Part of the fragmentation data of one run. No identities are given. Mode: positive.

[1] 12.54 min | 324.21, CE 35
strong (>30%): 268.14
weak (<5%): 212.10

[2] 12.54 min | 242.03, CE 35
strong (>30%): 201.00 221.30
weak (<5%): 224.23

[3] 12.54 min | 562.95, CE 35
strong (>30%): 285.53 423.40 517.07 563.19

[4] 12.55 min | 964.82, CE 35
strong (>30%): 900.25 955.26

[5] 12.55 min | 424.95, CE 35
strong (>30%): 141.36 192.93 312.30 378.94 403.97 407.10

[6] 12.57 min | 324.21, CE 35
strong (>30%): 268.13
weak (<5%): 212.14

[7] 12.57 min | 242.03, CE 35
strong (>30%): 200.84
medium (5-30%): 223.84
weak (<5%): 108.95 171.12 174.15 213.88

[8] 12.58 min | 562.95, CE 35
strong (>30%): 240.94 532.48
medium (5-30%): 486.33

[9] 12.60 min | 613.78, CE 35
strong (>30%): 473.05 529.15 587.94
medium (5-30%): 578.99

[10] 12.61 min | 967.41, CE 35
strong (>30%): 835.67 863.83 921.50

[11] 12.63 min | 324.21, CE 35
strong (>30%): 269.23
medium (5-30%): 268.16
weak (<5%): 212.22 297.19

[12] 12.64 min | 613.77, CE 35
strong (>30%): 444.77 518.23 558.99
medium (5-30%): 613.96

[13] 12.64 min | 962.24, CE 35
strong (>30%): 680.48

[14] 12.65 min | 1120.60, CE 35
strong (>30%): 873.32

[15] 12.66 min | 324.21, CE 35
strong (>30%): 269.28
medium (5-30%): 268.31

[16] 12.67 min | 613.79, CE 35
strong (>30%): 353.93 475.56 551.02 562.06
medium (5-30%): 576.13

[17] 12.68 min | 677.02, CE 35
strong (>30%): 522.14 633.75

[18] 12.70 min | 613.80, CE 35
strong (>30%): 283.33 596.04

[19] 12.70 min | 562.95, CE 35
strong (>30%): 547.76
medium (5-30%): 306.94 372.53 429.11

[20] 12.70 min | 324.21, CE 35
strong (>30%): 268.35 269.20
weak (<5%): 163.37 265.36 283.92 288.94 307.12

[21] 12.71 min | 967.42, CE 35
strong (>30%): 906.62

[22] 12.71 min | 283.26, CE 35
strong (>30%): 247.24 265.21
medium (5-30%): 88.84 132.90 135.05 169.07 177.04 205.54 254.96 267.14

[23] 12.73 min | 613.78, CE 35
strong (>30%): 598.63

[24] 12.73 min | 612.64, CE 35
strong (>30%): 588.74

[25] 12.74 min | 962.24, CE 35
strong (>30%): 492.00

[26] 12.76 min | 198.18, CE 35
strong (>30%): 82.94 92.86 95.07 96.96 99.92 111.09 114.07 120.86 157.01 180.31

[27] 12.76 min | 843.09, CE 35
strong (>30%): 496.09 824.38

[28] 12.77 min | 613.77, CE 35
strong (>30%): 211.47 593.98 595.77

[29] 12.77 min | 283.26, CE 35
strong (>30%): 120.98 143.17 165.19 223.12 241.96 247.26 265.00 265.69
medium (5-30%): 141.07 195.01

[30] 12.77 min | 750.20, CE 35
strong (>30%): 731.55

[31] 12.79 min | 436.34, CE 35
strong (>30%): 391.10
medium (5-30%): 279.08
weak (<5%): 389.93

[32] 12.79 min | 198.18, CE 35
strong (>30%): 82.97 95.13 97.06 107.04 114.16 135.29 156.77 180.89
medium (5-30%): 110.33 180.04

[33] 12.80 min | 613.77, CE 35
strong (>30%): 541.02

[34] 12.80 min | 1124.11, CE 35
strong (>30%): 690.54 991.99 1075.58

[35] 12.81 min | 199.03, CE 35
strong (>30%): 83.11 94.00 95.03 97.02 157.88 163.07 181.12 191.96
medium (5-30%): 110.81 135.18

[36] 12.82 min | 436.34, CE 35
strong (>30%): 391.09
medium (5-30%): 260.68
weak (<5%): 259.70 389.94

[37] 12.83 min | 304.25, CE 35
strong (>30%): 256.78 262.90 286.76
medium (5-30%): 245.30 259.17 280.35 281.83 289.41

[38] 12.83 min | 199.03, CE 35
strong (>30%): 83.10 111.00 157.95 181.15
medium (5-30%): 66.76 71.19 100.09 107.09 144.01 153.15

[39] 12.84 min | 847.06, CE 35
strong (>30%): 785.80

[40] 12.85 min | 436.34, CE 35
strong (>30%): 390.69 391.35
medium (5-30%): 278.63

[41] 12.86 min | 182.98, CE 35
strong (>30%): 141.86
weak (<5%): 159.71 164.97

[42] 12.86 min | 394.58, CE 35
strong (>30%): 248.87 353.04

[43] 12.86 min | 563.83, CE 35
strong (>30%): 175.14 319.39

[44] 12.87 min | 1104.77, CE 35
strong (>30%): 1086.53
medium (5-30%): 482.52 1084.67

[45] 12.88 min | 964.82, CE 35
strong (>30%): 603.55 919.28
medium (5-30%): 308.83 905.12

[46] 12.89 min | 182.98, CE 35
strong (>30%): 141.82

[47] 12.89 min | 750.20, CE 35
strong (>30%): 726.67 741.28
medium (5-30%): 495.83 731.43

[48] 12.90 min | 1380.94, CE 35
strong (>30%): 731.06 811.11 1118.94

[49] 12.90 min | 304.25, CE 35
strong (>30%): 262.94 283.21 286.81
medium (5-30%): 199.01 218.88 258.25 258.92 264.00 285.94
weak (<5%): 273.95

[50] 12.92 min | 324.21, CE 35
strong (>30%): 268.13
weak (<5%): 212.07

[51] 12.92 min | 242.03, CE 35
strong (>30%): 200.81
medium (5-30%): 170.98 206.33 209.89 214.05
weak (<5%): 161.22 165.16 174.93 196.22 197.19

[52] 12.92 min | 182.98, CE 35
strong (>30%): 141.91
weak (<5%): 159.74

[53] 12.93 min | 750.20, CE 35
strong (>30%): 737.78

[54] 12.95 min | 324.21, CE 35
strong (>30%): 268.22
weak (<5%): 212.07

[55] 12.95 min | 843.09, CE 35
strong (>30%): 810.60
medium (5-30%): 704.29 770.83

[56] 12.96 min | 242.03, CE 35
strong (>30%): 200.97
medium (5-30%): 150.21 230.08

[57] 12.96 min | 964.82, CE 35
strong (>30%): 488.17 946.14

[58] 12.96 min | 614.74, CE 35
strong (>30%): 239.28 483.05 507.66 597.07

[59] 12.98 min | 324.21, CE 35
strong (>30%): 268.21
weak (<5%): 212.10

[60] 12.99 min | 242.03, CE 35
strong (>30%): 200.82
medium (5-30%): 94.78 109.13 224.01

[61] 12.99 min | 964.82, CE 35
strong (>30%): 946.71

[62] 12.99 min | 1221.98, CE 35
strong (>30%): 990.14 1090.15 1222.03
medium (5-30%): 778.29 799.89 878.19 889.99 978.00 1070.33 1091.19

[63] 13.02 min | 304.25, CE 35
strong (>30%): 258.67 263.02 287.02
medium (5-30%): 199.08 244.79 280.69 286.33

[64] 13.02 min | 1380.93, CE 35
strong (>30%): 786.94 1287.86

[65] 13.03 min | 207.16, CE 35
strong (>30%): 133.04 151.12
medium (5-30%): 88.97 118.55 144.92 150.04 161.09 178.95 186.54 189.09

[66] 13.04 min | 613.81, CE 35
strong (>30%): 595.43 604.98
medium (5-30%): 596.92

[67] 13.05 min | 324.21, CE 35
strong (>30%): 269.25
medium (5-30%): 268.41
weak (<5%): 212.96 310.19

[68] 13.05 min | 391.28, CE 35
strong (>30%): 159.11 278.78
medium (5-30%): 148.89 280.24

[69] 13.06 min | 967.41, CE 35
strong (>30%): 840.39
medium (5-30%): 847.79 945.65

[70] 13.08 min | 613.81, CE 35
strong (>30%): 309.28 425.37 519.83 534.93 577.94

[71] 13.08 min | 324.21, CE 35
strong (>30%): 269.20
medium (5-30%): 212.11 213.30 268.09 307.39

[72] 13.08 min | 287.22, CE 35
strong (>30%): 180.83 223.16 244.89 246.13 258.81 270.29

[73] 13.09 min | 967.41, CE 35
strong (>30%): 949.44 965.90
medium (5-30%): 392.12

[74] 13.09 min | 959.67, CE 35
strong (>30%): 251.98 916.93

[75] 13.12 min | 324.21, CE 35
strong (>30%): 269.29
medium (5-30%): 262.22 268.37
weak (<5%): 307.33

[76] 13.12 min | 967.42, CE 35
strong (>30%): 370.11 483.17

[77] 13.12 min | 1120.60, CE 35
strong (>30%): 994.81

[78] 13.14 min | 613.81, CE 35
strong (>30%): 269.19 356.80 358.32 502.13 543.50 578.71 596.58

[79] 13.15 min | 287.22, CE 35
strong (>30%): 111.14 183.22 199.04 231.10 249.98 269.29
medium (5-30%): 217.27 225.02 227.16 245.60

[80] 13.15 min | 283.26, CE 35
strong (>30%): 177.04 247.27 265.19
medium (5-30%): 88.92 133.05 149.12 151.00 241.09 242.16 266.20

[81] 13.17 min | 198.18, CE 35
strong (>30%): 82.91 86.07 96.91 106.99 114.05 124.97 156.89
medium (5-30%): 95.85 121.11 128.39

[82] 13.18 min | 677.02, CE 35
strong (>30%): 630.80 634.79 676.72

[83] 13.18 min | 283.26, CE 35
strong (>30%): 265.28
medium (5-30%): 120.96 149.19 163.09 165.21 191.24 199.27 213.37 227.08 247.14

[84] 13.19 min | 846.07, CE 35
strong (>30%): 320.19

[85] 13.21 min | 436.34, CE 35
strong (>30%): 391.12
medium (5-30%): 259.81 260.95 349.55 378.19
weak (<5%): 418.08

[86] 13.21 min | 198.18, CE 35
strong (>30%): 92.75 94.87 97.01 100.06 121.15 156.80
medium (5-30%): 82.95 125.45 128.14 180.02

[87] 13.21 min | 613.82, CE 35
strong (>30%): 203.37 593.11
medium (5-30%): 566.89

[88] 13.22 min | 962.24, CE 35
strong (>30%): 301.98
medium (5-30%): 335.37

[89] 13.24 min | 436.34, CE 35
strong (>30%): 391.09
medium (5-30%): 149.14 259.77 409.10 416.06 418.04
weak (<5%): 376.68 381.24 391.72 392.97

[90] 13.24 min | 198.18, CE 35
strong (>30%): 80.81 82.90 111.03 128.01 151.11 156.97 189.00
medium (5-30%): 97.07 135.11 140.96

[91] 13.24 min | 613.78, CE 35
strong (>30%): 415.58 556.40 586.63 595.36

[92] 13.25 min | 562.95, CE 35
strong (>30%): 467.17
medium (5-30%): 516.67 545.83

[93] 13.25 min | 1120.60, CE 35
strong (>30%): 375.51

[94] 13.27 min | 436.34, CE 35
strong (>30%): 390.58 391.22
medium (5-30%): 214.22 362.84 388.77

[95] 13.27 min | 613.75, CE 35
strong (>30%): 597.50 613.39

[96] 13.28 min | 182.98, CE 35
strong (>30%): 141.90
weak (<5%): 159.73

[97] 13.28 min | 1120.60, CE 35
strong (>30%): 1010.15

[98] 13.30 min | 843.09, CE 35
strong (>30%): 831.57
medium (5-30%): 806.27

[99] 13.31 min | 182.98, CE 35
strong (>30%): 141.94

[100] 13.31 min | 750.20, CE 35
strong (>30%): 731.67
medium (5-30%): 448.60

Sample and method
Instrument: LTQ-FT (Thermo Fisher Scientific)
Sample: a blank or control run
Project: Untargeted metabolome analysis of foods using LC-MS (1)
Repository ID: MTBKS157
